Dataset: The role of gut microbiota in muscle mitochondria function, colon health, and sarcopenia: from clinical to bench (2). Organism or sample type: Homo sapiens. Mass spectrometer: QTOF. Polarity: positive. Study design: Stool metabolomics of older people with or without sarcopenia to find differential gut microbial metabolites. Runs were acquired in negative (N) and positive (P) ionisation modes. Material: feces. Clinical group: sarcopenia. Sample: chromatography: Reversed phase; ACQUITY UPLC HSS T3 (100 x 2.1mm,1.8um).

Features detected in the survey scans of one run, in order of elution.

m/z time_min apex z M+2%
286.129 1.41 9.1e2 - -
111.044 1.41 7.8e2 - -
310.085 1.41 4.3e2 - -
296.030 1.41 2.7e2 - -
240.123 1.42 1.2e3 - -
267.097 1.42 7.6e2 - -
188.128 1.42 5.8e2 - -
150.055 1.42 5.7e2 - -
198.076 1.42 4.8e2 - -
142.123 1.42 4.7e2 - -
254.139 1.42 3.5e2 - -
229.118 1.42 1.4e3 - -
153.065 1.42 5.2e2 - -
272.119 1.42 4.4e2 - -
233.149 1.42 3.1e2 - -
217.155 1.43 1.3e3 - -
94.040 1.43 4.2e2 - -
253.092 1.43 4.2e2 - -
159.029 1.43 3.7e2 - -
232.118 1.43 3.0e2 - -
159.077 1.44 6.4e2 - -
127.050 1.44 5.9e2 - -
291.048 1.44 5.6e2 - -
221.092 1.44 3.7e2 - -
388.159 1.44 2.5e2 - -
275.075 1.45 9.1e2 - -
170.075 1.45 8.2e2 - -
98.962 1.45 4.5e2 - -
148.060 1.45 3.0e2 - -
311.073 1.46 1.1e3 - -
330.164 1.46 9.8e2 - -
93.070 1.46 7.6e2 - -
268.154 1.46 4.8e2 - -
259.201 1.46 3.3e2 - -
168.103 1.46 3.2e2 - -
110.035 1.46 2.8e2 - -
180.065 1.47 3.9e2 - -
181.097 1.47 3.4e2 - -
207.113 1.47 3.0e2 - -
77.039 1.47 1.3e3 - -
181.059 1.48 9.1e2 - -
150.077 1.48 8.2e2 - -
91.055 1.48 6.5e2 - -
440.190 1.48 5.0e2 - -
128.046 1.48 3.2e2 - -
211.916 1.48 3.2e2 - -
103.054 1.49 1.5e3 - -
95.061 1.49 9.8e2 - -
235.060 1.49 5.0e2 - -
268.105 1.49 4.9e2 - -
283.079 1.49 4.1e2 - -
395.130 1.49 3.6e2 - -
142.953 1.49 2.6e2 - -
78.968 1.50 8.4e2 - -
205.051 1.50 5.7e2 - -
155.081 1.50 4.8e2 - -
229.154 1.50 4.4e2 - -
271.080 1.50 4.3e2 - -
280.035 1.50 3.5e2 - -
126.022 1.51 1.4e3 - -
196.064 1.51 1.1e3 - -
218.045 1.51 1.1e3 - -
337.139 1.51 9.4e2 - -
166.097 1.51 7.7e2 - -
240.027 1.51 7.2e2 - -
308.996 1.51 6.7e2 - -
230.149 1.51 5.4e2 - -
127.039 1.51 4.0e2 - -
437.188 1.51 3.2e2 - -
106.998 1.51 3.1e2 - -
257.186 1.51 2.9e2 - -
112.087 1.52 7.7e2 - -
283.138 1.52 7.0e2 - -
184.097 1.52 6.8e2 - -
242.187 1.52 6.2e2 - -
275.037 1.52 5.4e2 - -
256.001 1.52 3.8e2 - -
356.134 1.52 3.4e2 - -
279.134 1.52 2.7e2 - -
263.103 1.52 2.3e2 - -
187.087 1.52 8.3e2 - -
253.118 1.53 1.3e3 - -
190.945 1.53 1.1e3 - -
174.149 1.53 8.1e2 - -
273.097 1.53 7.2e2 - -
244.165 1.53 4.4e2 - -
359.217 1.53 3.2e2 - -
338.140 1.53 2.4e2 - -
224.128 1.54 7.7e2 - -
302.207 1.54 7.2e2 - -
343.157 1.54 5.7e2 - -
295.079 1.54 3.9e2 - -
273.144 1.54 3.5e2 - -
269.149 1.54 3.4e2 - -
199.143 1.54 3.2e2 - -
174.051 1.54 2.9e2 - -
241.120 1.54 2.7e2 - -
371.145 1.54 2.7e2 - -
158.082 1.55 1.3e3 - -
257.115 1.55 7.1e2 - -
